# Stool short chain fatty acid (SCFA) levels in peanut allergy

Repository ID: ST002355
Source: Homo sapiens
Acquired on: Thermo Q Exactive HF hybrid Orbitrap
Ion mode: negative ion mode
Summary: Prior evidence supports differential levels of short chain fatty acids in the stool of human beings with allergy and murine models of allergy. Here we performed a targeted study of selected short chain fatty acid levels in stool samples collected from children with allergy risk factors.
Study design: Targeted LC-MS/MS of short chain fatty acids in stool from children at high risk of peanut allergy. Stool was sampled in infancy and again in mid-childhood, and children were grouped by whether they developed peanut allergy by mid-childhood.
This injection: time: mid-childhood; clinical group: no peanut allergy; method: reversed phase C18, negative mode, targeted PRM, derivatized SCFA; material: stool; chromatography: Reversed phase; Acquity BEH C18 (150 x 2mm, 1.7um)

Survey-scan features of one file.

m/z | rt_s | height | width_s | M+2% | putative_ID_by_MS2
266.0785 | 392 | 3.8e4 | 3 | - |
238.0833 | 396 | 1.8e5 | 3 | - |
197.9628 | 396 | 6.5e4 | 5 | - |
309.9638 | 399 | 5.3e4 | 3 | - |
266.1150 | 400 | 7.9e4 | 3 | - |
205.9356 | 400 | 4.4e4 | 5 | - |
197.9629 | 401 | 6.1e4 | 5 | - |
234.0521 | 401 | 9.7e4 | 3 | - |
314.0999 | 403 | 1.7e5 | 3 | - |
268.0943 | 403 | 1.4e5 | 3 | - |
331.0900 | 403 | 7.1e4 | 3 | - |
304.0710 | 403 | 6.6e4 | 3 | 33 |
197.9629 | 403 | 6.3e4 | 24 | - |
205.9355 | 404 | 4.0e4 | 1 | - |
187.0971 | 406 | 1.7e5 | 22 | - |
205.9356 | 406 | 4.2e4 | 6 | - |
282.1290 | 406 | 1.0e5 | 6 | - |
365.1106 | 408 | 1.8e5 | 3 | - |
197.0755 | 409 | 5.3e4 | 5 | - |
194.9239 | 410 | 5.0e4 | 38 | - |
252.0627 | 410 | 4.1e4 | 4 | - |
206.0570 | 411 | 1.2e5 | 3 | - |
164.9563 | 411 | 6.0e4 | 11 | - |
213.0478 | 412 | 2.7e5 | 2 | - |
213.0495 | 412 | 4.7e5 | 2 | - |
325.1177 | 413 | 4.8e4 | 3 | - |
303.1362 | 414 | 1.1e5 | 4 | - |
250.0781 | 414 | 6.7e4 | 5 | - |
220.9658 | 414 | 5.4e4 | 171 | - |
301.1205 | 414 | 5.2e4 | 3 | - |
276.1000 | 414 | 1.1e6 | 6 | - |
259.1098 | 414 | 8.0e5 | 4 | - |
427.2160 | 414 | 8.0e5 | 3 | 2 |
281.0918 | 414 | 3.9e5 | 4 | - |
426.0148 | 414 | 3.2e5 | 5 | - |
198.9360 | 414 | 1.8e5 | 3 | - |
232.9148 | 414 | 1.0e5 | 114 | - |
170.0977 | 414 | 7.9e4 | 3 | - |
311.0720 | 414 | 7.4e4 | 4 | - |
447.1552 | 414 | 5.0e4 | 4 | - |
311.0814 | 414 | 4.8e4 | 3 | - |
293.0307 | 414 | 4.5e4 | 6 | - |
482.1282 | 414 | 3.8e4 | 4 | - |
313.0293 | 414 | 3.7e4 | 5 | - |
213.1038 | 414 | 9.2e7 | 4 | 1 |
249.0809 | 414 | 5.9e6 | 5 | 31 |
214.1011 | 414 | 1.1e6 | 4 | - |
358.0271 | 414 | 2.7e5 | 4 | - |
463.1931 | 414 | 2.6e5 | 4 | 34 |
327.0974 | 414 | 2.3e5 | 6 | - |
309.9951 | 414 | 1.5e5 | 8 | - |
311.0031 | 414 | 5.2e4 | 5 | - |
480.1276 | 414 | 5.0e4 | 3 | - |
295.0285 | 414 | 4.7e4 | 4 | - |
153.0520 | 414 | 4.3e4 | 3 | - |
494.0022 | 414 | 4.0e4 | 5 | - |
317.0251 | 414 | 3.8e4 | 5 | - |
212.0979 | 415 | 2.5e6 | 4 | - |
248.0747 | 415 | 1.7e5 | 4 | - |
311.9930 | 415 | 9.5e4 | 8 | - |
250.0717 | 415 | 6.1e4 | 3 | - |
347.9982 | 415 | 5.7e4 | 5 | - |
313.0008 | 415 | 4.4e4 | 6 | - |
170.9435 | 415 | 8.0e4 | 3 | - |
275.0940 | 415 | 4.2e4 | 5 | - |
190.9280 | 415 | 2.6e5 | 130 | - |
315.0298 | 415 | 8.3e4 | 5 | - |
205.9355 | 416 | 4.4e4 | 7 | - |
198.9360 | 417 | 1.6e5 | 65 | - |
197.0756 | 417 | 6.1e4 | 48 | - |
422.1850 | 417 | 4.2e4 | 3 | - |
208.0726 | 417 | 6.1e6 | 4 | - |
209.0700 | 417 | 6.9e4 | 3 | - |
244.0495 | 417 | 3.5e5 | 3 | 34 |
254.0783 | 417 | 3.6e4 | 4 | - |
164.9563 | 417 | 4.9e4 | 74 | - |
210.0769 | 418 | 3.8e4 | 4 | - |
271.0688 | 418 | 1.3e5 | 4 | - |
170.9436 | 420 | 7.7e4 | 70 | - |
316.0942 | 420 | 1.3e5 | 3 | - |
205.9356 | 421 | 4.1e4 | 2 | - |
316.1054 | 422 | 1.6e5 | 3 | - |
379.1013 | 422 | 4.0e4 | 2 | - |
205.9356 | 423 | 4.4e4 | 2 | - |
191.9458 | 424 | 8.9e4 | 6 | - |
442.1488 | 424 | 8.5e4 | 3 | - |
205.9355 | 425 | 4.2e4 | 2 | - |
319.0800 | 426 | 4.5e4 | 3 | - |
194.9239 | 427 | 5.3e4 | 19 | - |
191.9458 | 429 | 8.6e4 | 6 | - |
184.9154 | 429 | 4.7e4 | 3 | - |
205.9356 | 429 | 4.0e4 | 4 | - |
205.9356 | 430 | 4.1e4 | 8 | - |
349.9379 | 431 | 4.1e4 | 66 | - |
184.9159 | 432 | 4.7e4 | 2 | - |
197.9628 | 433 | 5.9e4 | 10 | - |
329.0743 | 438 | 7.9e4 | 4 | - |
266.0786 | 439 | 5.1e5 | 4 | 1 |
234.0521 | 439 | 1.6e5 | 4 | - |
310.1574 | 439 | 7.2e4 | 3 | - |
260.0444 | 440 | 5.8e4 | 3 | - |
300.0741 | 441 | 5.5e4 | 3 | - |
456.1915 | 441 | 5.3e4 | 3 | 41 |
203.1477 | 441 | 3.6e4 | 3 | - |
420.2147 | 441 | 2.7e5 | 3 | 3 |
483.2104 | 441 | 9.8e4 | 3 | - |
205.9355 | 442 | 3.7e4 | 2 | - |
296.1446 | 444 | 5.5e5 | 4 | - |
359.1406 | 444 | 1.1e5 | 4 | - |
158.9778 | 444 | 9.5e4 | 63 | - |
332.1215 | 444 | 5.8e4 | 4 | 33 |
205.9355 | 444 | 4.1e4 | 3 | - |
272.0351 | 445 | 2.1e5 | 3 | 5 |
293.1260 | 446 | 6.2e4 | 3 | - |
205.9355 | 447 | 4.1e4 | 1 | - |
210.0518 | 447 | 3.8e4 | 3 | - |
194.9239 | 448 | 5.2e4 | 11 | - |
321.1922 | 449 | 4.6e4 | 19 | - |
205.9356 | 449 | 4.0e4 | 2 | - |
184.9154 | 449 | 5.4e4 | 13 | - |
205.9355 | 451 | 3.9e4 | 4 | - |
203.1477 | 453 | 8.9e4 | 3 | - |
197.9628 | 453 | 5.9e4 | 19 | - |
196.0247 | 454 | 4.1e4 | 4 | - |
205.9355 | 455 | 3.8e4 | 2 | - |
194.9239 | 455 | 5.1e4 | 7 | - |
191.9458 | 456 | 8.7e4 | 29 | - |
184.9154 | 457 | 5.6e4 | 8 | - |
220.0727 | 459 | 6.2e4 | 3 | - |
205.9356 | 459 | 4.3e4 | 5 | - |
191.9458 | 460 | 7.8e4 | 2 | - |
184.9154 | 460 | 5.4e4 | 3 | - |
197.9628 | 461 | 5.7e4 | 85 | - |
205.9356 | 461 | 4.1e4 | 2 | - |
205.9355 | 463 | 3.9e4 | 2 | - |
220.0726 | 465 | 1.5e5 | 4 | - |
205.9356 | 466 | 4.1e4 | 4 | - |
407.1215 | 468 | 4.2e4 | 3 | - |
265.9260 | 469 | 1.4e5 | 4 | 15 |
284.0714 | 469 | 1.6e5 | 3 | 5 |
302.1824 | 469 | 9.2e4 | 3 | - |
205.9355 | 469 | 4.1e4 | 1 | - |
252.0991 | 470 | 4.1e5 | 3 | - |
205.9355 | 471 | 4.1e4 | 2 | - |
280.0942 | 473 | 8.0e4 | 4 | - |
184.9154 | 473 | 5.7e4 | 11 | - |
250.1026 | 473 | 8.5e4 | 3 | - |
296.1082 | 473 | 7.0e4 | 3 | - |
273.0634 | 473 | 5.3e4 | 3 | - |
205.9355 | 474 | 4.0e4 | 1 | - |
201.1129 | 475 | 6.0e4 | 9 | - |
205.9356 | 475 | 4.1e4 | 4 | - |
277.0469 | 476 | 8.7e4 | 2 | - |
173.9256 | 479 | 5.2e4 | 61 | - |
226.9972 | 479 | 4.5e4 | 28 | - |
192.9284 | 480 | 1.3e5 | 66 | - |
300.0993 | 481 | 1.3e5 | 4 | - |
229.1321 | 481 | 4.3e4 | 3 | - |
228.1254 | 482 | 1.0e5 | 4 | - |
198.9360 | 482 | 1.1e5 | 78 | - |
321.9981 | 483 | 1.7e5 | 13 | - |
307.0317 | 483 | 5.4e4 | 6 | - |
182.1009 | 483 | 5.2e4 | 4 | - |
225.1070 | 483 | 1.5e8 | 4 | - |
261.0841 | 483 | 8.9e6 | 4 | 33 |
451.2224 | 483 | 1.9e6 | 3 | 3 |
288.1032 | 483 | 1.7e6 | 5 | - |
226.1045 | 483 | 1.4e6 | 4 | 6 |
271.1131 | 483 | 1.1e6 | 4 | - |
293.0950 | 483 | 6.2e5 | 5 | - |
487.1992 | 483 | 4.5e5 | 4 | 33 |
438.0177 | 483 | 4.1e5 | 4 | - |
370.0301 | 483 | 3.5e5 | 4 | - |
224.2139 | 483 | 7.6e4 | 4 | - |
323.0750 | 483 | 7.5e4 | 4 | - |
360.0015 | 483 | 6.8e4 | 5 | - |
260.0778 | 483 | 5.0e4 | 4 | - |
323.0845 | 483 | 4.4e4 | 5 | - |
361.0828 | 483 | 4.4e4 | 4 | - |
224.1011 | 484 | 5.8e5 | 4 | - |
315.1394 | 484 | 1.5e5 | 4 | - |
327.0328 | 484 | 1.3e5 | 5 | - |
262.0816 | 484 | 1.2e5 | 4 | - |
323.0061 | 484 | 7.1e4 | 3 | - |
329.0283 | 484 | 5.4e4 | 4 | - |
343.0434 | 484 | 5.3e4 | 4 | - |
325.0325 | 484 | 5.2e4 | 4 | - |
313.1237 | 484 | 4.5e4 | 4 | - |
459.1585 | 484 | 4.4e4 | 4 | - |
264.0784 | 484 | 4.3e4 | 4 | - |
301.1235 | 484 | 4.0e4 | 4 | - |
304.1436 | 484 | 4.0e4 | 4 | - |
339.1004 | 484 | 2.8e5 | 5 | - |
395.0204 | 484 | 4.1e4 | 4 | - |
323.9959 | 485 | 1.1e5 | 14 | - |
448.2037 | 485 | 5.8e4 | 3 | - |
222.0886 | 485 | 3.2e6 | 4 | - | C10H12N3O3-
258.0653 | 485 | 1.9e5 | 4 | 32 |
191.9458 | 485 | 1.0e5 | 38 | - |
296.1446 | 485 | 8.0e4 | 3 | - |
